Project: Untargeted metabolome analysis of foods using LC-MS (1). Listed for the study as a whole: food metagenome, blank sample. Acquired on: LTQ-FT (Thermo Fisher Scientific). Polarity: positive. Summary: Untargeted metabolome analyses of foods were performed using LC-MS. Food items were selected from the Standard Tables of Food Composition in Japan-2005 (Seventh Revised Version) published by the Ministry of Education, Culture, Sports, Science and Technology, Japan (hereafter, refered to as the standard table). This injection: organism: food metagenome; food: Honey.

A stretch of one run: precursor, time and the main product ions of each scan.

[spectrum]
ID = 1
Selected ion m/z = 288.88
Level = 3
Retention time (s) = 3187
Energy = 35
148.8827/83
223.0185/16
245.2272/44
253.1707/100

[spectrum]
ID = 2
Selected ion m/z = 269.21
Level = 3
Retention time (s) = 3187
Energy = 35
181.4302/7
200.2166/5
212.0691/23
213.1867/100
265.0366/4

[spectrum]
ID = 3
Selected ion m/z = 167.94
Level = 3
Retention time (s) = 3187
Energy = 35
110.0173/92
121.7303/19
125.8837/69
126.8853/16
137.8309/24
150.0594/100

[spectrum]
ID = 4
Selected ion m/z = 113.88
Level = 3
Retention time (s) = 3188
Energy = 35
95.9465/100

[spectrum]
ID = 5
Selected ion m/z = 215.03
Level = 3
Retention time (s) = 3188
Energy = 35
151.3893/27
155.0943/100
167.2020/19
179.3923/32
186.8629/20

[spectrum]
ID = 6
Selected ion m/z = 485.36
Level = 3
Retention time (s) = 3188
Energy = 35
220.0891/36
234.0286/78
235.3143/26
305.5069/37
306.3591/44
309.2696/100
322.3166/64
323.5736/70

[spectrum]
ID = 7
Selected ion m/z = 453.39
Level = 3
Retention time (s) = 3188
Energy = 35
219.0413/100

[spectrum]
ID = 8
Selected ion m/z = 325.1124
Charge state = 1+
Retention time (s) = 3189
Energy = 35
126.9260/4
144.9260/9
162.9619/13
213.0494/7
216.8042/3
246.9044/4
253.0761/8
258.2078/3
258.9003/14
268.1429/83
269.1788/42
270.8882/30
279.0977/2
288.8792/100
307.1266/26

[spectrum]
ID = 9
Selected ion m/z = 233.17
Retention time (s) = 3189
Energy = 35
96.8825/2
108.9679/3
153.1203/2
160.0489/2
186.9816/3
191.1409/2
196.9298/7
204.8945/3
209.9168/2
215.1106/100

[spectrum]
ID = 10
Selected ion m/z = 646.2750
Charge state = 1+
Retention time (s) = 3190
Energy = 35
452.2793/4
453.2948/58
466.1543/7
467.2748/15
470.2874/6
471.5109/14
484.3641/39
485.3975/100
593.4742/4
628.5342/5
632.9284/4

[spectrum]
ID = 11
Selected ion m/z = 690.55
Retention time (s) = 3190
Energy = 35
486.1189/40
519.2930/37
606.5543/20
660.4367/88
670.1981/42
672.1130/100
673.2974/21

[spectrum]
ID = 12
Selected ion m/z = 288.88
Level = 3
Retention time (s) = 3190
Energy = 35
228.7323/90
253.3177/100
271.3108/33
